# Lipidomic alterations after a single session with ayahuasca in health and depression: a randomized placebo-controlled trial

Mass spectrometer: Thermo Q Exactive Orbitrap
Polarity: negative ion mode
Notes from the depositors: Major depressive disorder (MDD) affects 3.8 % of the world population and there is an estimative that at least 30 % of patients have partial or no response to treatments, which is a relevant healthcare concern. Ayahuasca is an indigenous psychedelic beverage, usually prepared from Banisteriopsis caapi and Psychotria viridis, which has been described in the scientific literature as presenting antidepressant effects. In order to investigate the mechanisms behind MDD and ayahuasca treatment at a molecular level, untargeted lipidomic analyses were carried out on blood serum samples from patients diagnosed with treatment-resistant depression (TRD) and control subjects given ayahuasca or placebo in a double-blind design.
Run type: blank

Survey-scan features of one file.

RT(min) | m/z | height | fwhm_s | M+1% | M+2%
13.16 | 385.187 | 2.5e5 | 8 | - | -
13.16 | 742.539 | 2.3e5 | 9 | - | -
13.16 | 425.053 | 2.2e5 | 18 | - | -
13.16 | 531.281 | 2.1e5 | 11 | - | -
13.16 | 139.076 | 1.8e5 | 6 | - | -
13.17 | 363.203 | 2.8e5 | 8 | - | -
13.17 | 447.224 | 1.8e5 | 7 | - | -
13.18 | 414.923 | 4.2e5 | 16 | - | -
13.18 | 305.176 | 3.5e5 | 27 | - | -
13.18 | 247.119 | 3.4e5 | 15 | - | -
13.18 | 334.917 | 2.7e5 | 11 | - | -
13.18 | 256.934 | 1.9e5 | 3 | - | -
13.18 | 252.914 | 1.7e5 | 6 | - | -
13.18 | 397.332 | 1.7e5 | 8 | - | -
13.20 | 253.107 | 2.4e5 | 5 | - | -
13.20 | 117.056 | 2.2e5 | 12 | - | -
13.20 | 340.934 | 2.1e5 | 6 | - | -
13.20 | 200.174 | 1.8e5 | 5 | - | -
13.21 | 125.043 | 3.6e5 | 20 | - | -
13.21 | 171.066 | 3.6e5 | 123 | - | -
13.21 | 224.023 | 3.1e5 | 20 | - | -
13.21 | 441.942 | 3.1e5 | 19 | - | -
13.21 | 433.208 | 2.9e5 | 6 | - | -
13.21 | 241.070 | 2.8e5 | 18 | - | -
13.21 | 489.270 | 2.6e5 | 13 | - | -
13.21 | 361.042 | 2.1e5 | 11 | - | -
13.21 | 194.989 | 2.0e5 | 14 | - | -
13.22 | 209.067 | 4.3e5 | 21 | - | -
13.22 | 615.324 | 3.4e5 | 24 | - | -
13.22 | 520.280 | 3.4e5 | 18 | - | -
13.22 | 443.045 | 3.1e5 | 22 | - | -
13.22 | 145.087 | 2.6e5 | 11 | - | -
13.22 | 269.103 | 2.4e5 | 8 | - | -
13.22 | 775.612 | 2.3e5 | 9 | - | -
13.23 | 390.001 | 3.9e5 | 13 | - | -
13.23 | 338.937 | 3.0e5 | 15 | - | -
13.23 | 307.998 | 2.5e5 | 13 | - | -
13.23 | 403.233 | 2.0e5 | 8 | - | -
13.23 | 281.037 | 2.0e5 | 6 | - | -
13.24 | 416.920 | 2.9e5 | 15 | - | -
13.24 | 225.038 | 2.8e5 | 8 | - | -
13.24 | 313.129 | 2.5e5 | 19 | - | -
13.24 | 473.239 | 2.4e5 | 8 | - | -
13.24 | 487.290 | 2.4e5 | 4 | - | -
13.24 | 445.208 | 2.2e5 | 11 | - | -
13.24 | 357.155 | 1.7e5 | 6 | - | -
13.26 | 602.974 | 4.3e5 | 12 | - | -
13.26 | 169.051 | 3.2e5 | 53 | - | -
13.26 | 543.284 | 2.7e5 | 20 | - | -
13.26 | 457.245 | 2.2e5 | 13 | - | -
13.26 | 440.949 | 2.1e5 | 6 | - | -
13.27 | 354.014 | 2.9e5 | 26 | - | -
13.27 | 225.995 | 2.8e5 | 20 | - | -
13.27 | 203.009 | 2.7e5 | 15 | - | -
13.27 | 242.028 | 2.5e5 | 4 | - | -
13.27 | 159.103 | 2.0e5 | 14 | - | -
13.27 | 376.196 | 1.8e5 | 8 | - | -
13.27 | 359.084 | 1.7e5 | 3 | - | -
13.28 | 385.002 | 3.8e5 | 17 | - | -
13.28 | 149.009 | 2.9e5 | 9 | - | -
13.28 | 358.946 | 2.7e5 | 13 | - | -
13.28 | 364.979 | 2.6e5 | 10 | - | -
13.28 | 623.976 | 2.4e5 | 15 | - | -
13.28 | 207.066 | 2.3e5 | 10 | - | -
13.28 | 937.896 | 2.2e5 | 10 | - | -
13.28 | 244.044 | 2.2e5 | 5 | - | -
13.28 | 297.008 | 1.9e5 | 3 | - | -
13.28 | 457.280 | 1.9e5 | 11 | - | -
13.28 | 523.945 | 1.7e5 | 5 | - | -
13.29 | 551.032 | 3.9e5 | 11 | - | -
13.29 | 547.990 | 3.5e5 | 13 | - | -
13.29 | 172.142 | 2.1e5 | 6 | - | -
13.29 | 455.013 | 2.0e5 | 3 | - | -
13.29 | 328.884 | 1.9e5 | 11 | - | -
13.30 | 213.077 | 4.0e5 | 31 | - | -
13.30 | 492.961 | 3.7e5 | 16 | - | -
13.30 | 424.952 | 3.7e5 | 14 | - | -
13.30 | 416.974 | 3.5e5 | 22 | - | -
13.30 | 738.969 | 2.9e5 | 7 | - | -
13.30 | 412.950 | 2.6e5 | 6 | - | -
13.30 | 489.248 | 2.3e5 | 11 | - | -
13.30 | 522.968 | 2.2e5 | 6 | - | -
13.31 | 287.045 | 3.8e5 | 26 | - | -
13.31 | 122.061 | 2.7e5 | 21 | - | -
13.31 | 418.969 | 2.6e5 | 10 | - | -
13.31 | 301.002 | 2.5e5 | 16 | - | -
13.31 | 506.955 | 2.4e5 | 10 | - | -
13.31 | 357.968 | 2.3e5 | 11 | - | -
13.31 | 519.240 | 1.9e5 | 8 | - | -
13.32 | 208.935 | 4.1e5 | 14 | - | -
13.32 | 560.988 | 3.8e5 | 5 | - | -
13.32 | 516.935 | 3.5e5 | 12 | - | -
13.32 | 389.076 | 3.0e5 | 28 | - | -
13.32 | 141.061 | 2.6e5 | 26 | - | -
13.32 | 315.040 | 2.5e5 | 8 | - | -
13.32 | 314.928 | 2.4e5 | 10 | - | -
13.32 | 158.054 | 1.9e5 | 5 | - | -
13.32 | 260.981 | 1.7e5 | 5 | - | -
13.34 | 301.078 | 4.0e5 | 25 | - | -
13.34 | 613.002 | 3.8e5 | 10 | - | -
13.34 | 303.040 | 3.7e5 | 10 | - | -
13.34 | 450.000 | 2.4e5 | 6 | - | -
13.34 | 146.969 | 1.9e5 | 10 | - | -
13.35 | 868.607 | 3.7e5 | 9 | - | -
13.35 | 510.918 | 3.4e5 | 9 | - | -
13.35 | 341.196 | 2.5e5 | 5 | - | -
13.35 | 197.082 | 2.5e5 | 11 | - | -
13.35 | 437.027 | 2.3e5 | 11 | - | -
13.35 | 231.124 | 2.0e5 | 6 | - | -
13.35 | 413.220 | 1.9e5 | 5 | - | -
13.36 | 217.017 | 4.0e5 | 10 | - | -
13.36 | 183.033 | 3.7e5 | 4 | - | -
13.36 | 193.962 | 3.7e5 | 21 | - | -
13.36 | 352.978 | 3.0e5 | 6 | - | -
13.36 | 199.061 | 2.8e5 | 17 | - | -
13.36 | 678.956 | 2.4e5 | 9 | - | -
13.36 | 434.981 | 2.4e5 | 7 | - | -
13.36 | 338.913 | 1.9e5 | 4 | - | -
13.37 | 309.032 | 4.1e5 | 28 | - | -
13.37 | 209.004 | 3.9e5 | 15 | - | -
13.37 | 205.962 | 3.6e5 | 17 | - | -
13.37 | 260.946 | 2.9e5 | 6 | - | -
13.37 | 340.987 | 2.7e5 | 5 | - | -
13.37 | 189.979 | 2.6e5 | 30 | - | -
13.37 | 319.034 | 2.4e5 | 6 | - | -
13.37 | 125.061 | 1.9e5 | 9 | - | -
13.37 | 144.111 | 1.6e5 | 4 | - | -
13.37 | 180.066 | 1.4e5 | 5 | - | -
13.38 | 519.031 | 3.9e5 | 12 | - | -
13.38 | 129.976 | 3.7e5 | 11 | - | -
13.38 | 376.954 | 3.5e5 | 15 | - | -
13.38 | 342.949 | 3.4e5 | 15 | - | -
13.38 | 336.932 | 2.4e5 | 8 | - | -
13.40 | 462.969 | 3.8e5 | 7 | - | -
13.40 | 740.921 | 2.7e5 | 4 | - | -
13.40 | 127.996 | 2.5e5 | 16 | - | -
13.40 | 361.980 | 2.4e5 | 11 | - | -
13.40 | 582.941 | 2.4e5 | 6 | - | -
13.40 | 617.959 | 2.2e5 | 12 | - | -
13.40 | 750.910 | 2.1e5 | 10 | - | -
13.40 | 418.935 | 2.0e5 | 6 | - | -
13.40 | 222.976 | 1.6e5 | 5 | - | -
13.41 | 580.969 | 3.8e5 | 9 | - | -
13.41 | 270.975 | 3.7e5 | 9 | - | -
13.41 | 576.948 | 3.4e5 | 11 | - | -
13.41 | 188.972 | 3.2e5 | 11 | - | -
13.41 | 554.932 | 1.9e5 | 5 | - | -
13.42 | 361.989 | 3.6e5 | 12 | - | -
13.42 | 351.016 | 2.9e5 | 12 | - | -
13.42 | 206.980 | 2.9e5 | 15 | - | -
13.42 | 692.997 | 2.9e5 | 5 | - | -
13.42 | 256.946 | 2.7e5 | 14 | - | -
13.42 | 541.323 | 2.6e5 | 13 | - | -
13.42 | 196.951 | 2.5e5 | 11 | - | -
13.42 | 452.940 | 2.3e5 | 10 | - | -
13.42 | 433.019 | 2.0e5 | 9 | - | -
13.43 | 502.988 | 3.7e5 | 10 | - | -
13.43 | 738.959 | 3.2e5 | 9 | - | -
13.43 | 380.005 | 2.8e5 | 8 | - | -
13.43 | 411.179 | 2.2e5 | 15 | - | -
13.43 | 243.160 | 1.6e5 | 5 | - | -
13.44 | 383.014 | 4.1e5 | 14 | - | -
13.44 | 552.970 | 4.0e5 | 9 | - | -
13.44 | 498.966 | 3.6e5 | 14 | - | -
13.44 | 336.966 | 2.9e5 | 19 | - | -
13.44 | 785.007 | 2.5e5 | 14 | - | -
13.44 | 197.963 | 2.4e5 | 19 | - | -
13.44 | 336.952 | 2.3e5 | 9 | - | -
13.44 | 194.928 | 2.1e5 | 11 | - | -
13.46 | 732.944 | 3.8e5 | 8 | - | -
13.46 | 216.982 | 3.5e5 | 12 | - | -
13.46 | 514.304 | 2.8e5 | 6 | - | -
13.46 | 188.005 | 2.6e5 | 17 | - | -
13.46 | 508.937 | 2.5e5 | 11 | - | -
13.46 | 443.982 | 2.1e5 | 7 | - | -
13.46 | 117.056 | 2.1e5 | 15 | - | -
13.46 | 301.165 | 2.0e5 | 15 | - | -
13.46 | 763.013 | 2.0e5 | 7 | - | -
13.47 | 344.038 | 4.3e5 | 11 | - | -
13.47 | 189.007 | 3.7e5 | 14 | - | -
13.47 | 363.008 | 3.6e5 | 11 | - | -
13.47 | 830.920 | 3.4e5 | 14 | - | -
13.47 | 535.956 | 3.1e5 | 7 | - | -
13.47 | 814.944 | 2.8e5 | 11 | - | -
13.47 | 377.989 | 2.8e5 | 9 | - | -
13.47 | 467.205 | 2.5e5 | 9 | - | -
13.47 | 636.975 | 2.4e5 | 16 | - | -
13.47 | 433.208 | 2.0e5 | 15 | - | -
13.47 | 159.015 | 1.9e5 | 9 | - | -
13.48 | 219.999 | 4.0e5 | 30 | - | -
13.48 | 618.977 | 4.0e5 | 8 | - | -
13.48 | 421.051 | 2.7e5 | 11 | - | -
13.48 | 473.275 | 2.5e5 | 22 | - | -
13.48 | 520.996 | 2.1e5 | 7 | - | -
13.49 | 157.036 | 3.3e5 | 15 | - | -
13.49 | 459.260 | 3.2e5 | 9 | - | -
13.49 | 590.939 | 2.9e5 | 14 | - | -
13.49 | 525.018 | 2.7e5 | 9 | - | -
13.49 | 832.912 | 2.5e5 | 17 | - | -
13.49 | 392.965 | 2.4e5 | 9 | - | -
13.49 | 584.991 | 2.3e5 | 12 | - | -
13.49 | 687.572 | 2.2e5 | 5 | - | -
13.49 | 409.163 | 2.2e5 | 17 | - | -
13.49 | 912.920 | 2.2e5 | 5 | - | -
13.49 | 346.996 | 2.1e5 | 9 | - | -
13.49 | 451.043 | 1.6e5 | 7 | - | -
13.51 | 467.313 | 3.9e5 | 5 | - | -
13.51 | 542.992 | 3.6e5 | 7 | - | -
13.51 | 352.918 | 3.4e5 | 7 | - | -
13.51 | 425.041 | 3.1e5 | 11 | - | -
13.51 | 575.954 | 2.9e5 | 9 | - | -
13.51 | 659.549 | 2.7e5 | 9 | - | -
13.51 | 287.114 | 1.8e5 | 13 | - | -
13.51 | 461.239 | 1.8e5 | 13 | - | -
13.51 | 367.029 | 1.8e5 | 4 | - | -
13.51 | 515.301 | 1.8e5 | 5 | - | -
13.51 | 375.239 | 1.7e5 | 15 | - | -
13.51 | 327.145 | 1.6e5 | 9 | - | -
13.52 | 503.024 | 1.9e5 | 12 | - | -
13.52 | 868.605 | 1.9e5 | 7 | - | -
13.53 | 503.286 | 2.0e5 | 18 | - | -
13.53 | 457.280 | 1.8e5 | 9 | - | -
13.54 | 450.198 | 1.9e5 | 9 | - | -
13.54 | 403.270 | 1.7e5 | 6 | - | -
13.54 | 380.033 | 1.5e5 | 4 | - | -
13.54 | 347.171 | 1.5e5 | 8 | - | -
13.54 | 531.317 | 1.4e5 | 12 | - | -
13.54 | 371.171 | 1.2e5 | 18 | - | -
13.54 | 443.229 | 1.2e5 | 4 | - | -
13.55 | 331.176 | 2.2e5 | 12 | - | -
13.55 | 389.218 | 2.0e5 | 11 | - | -
13.55 | 257.052 | 1.9e5 | 18 | - | -
13.55 | 171.066 | 1.9e5 | 4 | - | -
13.55 | 391.198 | 1.9e5 | 12 | - | -
13.55 | 113.061 | 1.8e5 | 18 | - | -
13.55 | 361.223 | 1.7e5 | 7 | - | -
13.55 | 229.108 | 1.7e5 | 12 | - | -
13.55 | 547.312 | 1.6e5 | 4 | - | -
13.57 | 375.202 | 3.0e5 | 12 | - | -
13.57 | 255.124 | 2.2e5 | 11 | - | -
13.57 | 243.160 | 2.0e5 | 12 | - | -
13.57 | 216.968 | 1.6e5 | 10 | - | -
13.58 | 220.011 | 2.2e5 | 7 | - | -
13.58 | 422.935 | 1.7e5 | 14 | - | -
13.58 | 271.228 | 1.2e5 | 7 | - | -
13.59 | 236.971 | 3.2e5 | 18 | - | -
13.59 | 225.113 | 1.5e5 | 13 | - | -
13.60 | 431.228 | 3.0e5 | 17 | - | -
13.60 | 259.155 | 2.2e5 | 12 | - | -
13.60 | 475.291 | 1.6e5 | 8 | - | -
13.61 | 141.011 | 3.6e5 | 12 | - | -
13.61 | 445.244 | 2.5e5 | 13 | - | -
13.61 | 313.166 | 1.9e5 | 10 | - | -
13.61 | 475.254 | 1.8e5 | 20 | - | -
13.61 | 415.197 | 1.8e5 | 8 | - | -
13.61 | 231.979 | 1.7e5 | 6 | - | -
13.61 | 473.239 | 1.7e5 | 9 | - | -
13.61 | 373.223 | 1.3e5 | 7 | - | -
13.61 | 313.130 | 1.2e5 | 14 | - | -
13.63 | 415.234 | 3.6e5 | 13 | - | -
13.63 | 125.900 | 2.7e5 | 10 | - | -
13.63 | 185.028 | 2.2e5 | 10 | - | -
13.63 | 241.181 | 1.7e5 | 18 | - | -
13.63 | 140.972 | 1.7e5 | 18 | - | -
13.63 | 531.281 | 1.4e5 | 7 | - | -
13.63 | 385.187 | 1.4e5 | 8 | - | -
13.63 | 113.024 | 8.8e4 | 6 | - | -
13.64 | 136.863 | 3.4e5 | 13 | - | -
13.64 | 217.020 | 2.9e5 | 7 | - | -
13.64 | 433.244 | 1.9e5 | 6 | - | -
13.64 | 141.024 | 1.5e5 | 17 | - | -
13.64 | 215.165 | 1.2e5 | 5 | - | -
13.64 | 183.066 | 1.1e5 | 4 | - | -
13.64 | 303.182 | 1.1e5 | 6 | - | -
13.65 | 125.900 | 2.8e5 | 8 | - | -
13.65 | 301.129 | 1.5e5 | 12 | - | -
13.65 | 583.030 | 1.5e5 | 5 | - | -
13.65 | 141.063 | 1.3e5 | 13 | - | -
13.65 | 285.033 | 1.3e5 | 10 | - | -
13.66 | 141.023 | 4.1e5 | 18 | - | -
13.66 | 202.997 | 3.3e5 | 13 | - | -
13.66 | 211.098 | 1.4e5 | 7 | - | -
13.66 | 361.980 | 1.3e5 | 4 | - | -
13.66 | 427.002 | 1.2e5 | 7 | - | -
13.66 | 445.208 | 1.1e5 | 4 | - | -
13.66 | 201.150 | 1.0e5 | 4 | - | -
13.66 | 188.972 | 9.0e4 | 8 | - | -
13.66 | 227.092 | 7.9e4 | 6 | - | -
13.68 | 145.087 | 1.6e5 | 15 | - | -
13.68 | 224.023 | 1.2e5 | 12 | - | -
13.68 | 860.993 | 1.1e5 | 5 | - | -
13.68 | 327.145 | 1.0e5 | 9 | - | -
13.68 | 204.993 | 1.0e5 | 21 | - | -
13.69 | 156.981 | 1.1e5 | 9 | - | -
13.69 | 197.118 | 9.3e4 | 5 | - | -
13.70 | 216.920 | 3.8e5 | 9 | - | -
13.70 | 209.004 | 1.2e5 | 10 | - | -
13.71 | 141.011 | 3.5e5 | 18 | - | -
13.71 | 247.014 | 2.6e5 | 18 | - | -
13.71 | 171.027 | 1.4e5 | 7 | - | -
13.71 | 127.897 | 1.4e5 | 11 | - | -
13.71 | 347.171 | 9.4e4 | 13 | - | -
13.71 | 311.223 | 7.2e4 | 16 | - | -
13.72 | 226.145 | 1.3e5 | 11 | - | -
13.72 | 325.238 | 9.5e4 | 12 | - | -
13.74 | 174.002 | 3.3e5 | 7 | - | -
13.75 | 117.019 | 3.2e5 | 8 | - | -
13.75 | 216.986 | 1.4e5 | 4 | - | -
13.75 | 292.905 | 1.0e5 | 5 | - | -
13.75 | 103.040 | 8.0e4 | 10 | - | -
13.75 | 257.239 | 7.5e4 | 7 | - | -
13.76 | 352.917 | 3.1e5 | 5 | - | -
13.76 | 434.920 | 2.4e5 | 4 | - | -
13.76 | 178.951 | 1.7e5 | 4 | - | -
13.76 | 516.923 | 1.6e5 | 6 | - | -
13.76 | 440.937 | 1.5e5 | 4 | - | -
13.76 | 260.954 | 1.0e5 | 5 | - | -
13.76 | 230.028 | 9.6e4 | 4 | - | -
13.76 | 153.092 | 7.6e4 | 11 | - | -
13.76 | 197.082 | 6.8e4 | 13 | - | -
13.77 | 358.934 | 4.0e5 | 4 | - | -
13.77 | 178.963 | 2.7e5 | 8 | - | -
13.77 | 282.948 | 1.8e5 | 7 | - | -
13.77 | 146.960 | 1.3e5 | 4 | - | -
13.77 | 336.859 | 1.1e5 | 5 | - | -
13.77 | 167.071 | 6.9e4 | 6 | - | -
13.79 | 201.997 | 8.6e4 | 4 | - | -
13.80 | 221.800 | 1.1e5 | 10 | - | -
13.80 | 227.053 | 1.0e5 | 10 | - | -
13.80 | 140.973 | 8.1e4 | 5 | - | -
13.80 | 283.155 | 6.6e4 | 7 | - | -
13.82 | 148.970 | 2.3e5 | 14 | - | -
13.82 | 147.963 | 1.5e5 | 12 | - | -
13.82 | 225.149 | 9.0e4 | 11 | - | -
13.82 | 452.072 | 8.3e4 | 7 | - | -
13.82 | 178.014 | 7.8e4 | 7 | - | -
13.84 | 341.233 | 7.7e4 | 11 | - | -
13.84 | 309.990 | 7.5e4 | 6 | - | -
13.84 | 433.208 | 7.2e4 | 7 | - | -
13.84 | 371.207 | 7.2e4 | 5 | - | -
13.84 | 270.252 | 6.8e4 | 8 | - | -
13.87 | 275.150 | 6.7e4 | 7 | - | -
13.89 | 386.970 | 9.3e4 | 7 | - | -
13.95 | 417.322 | 9.7e4 | 7 | - | -
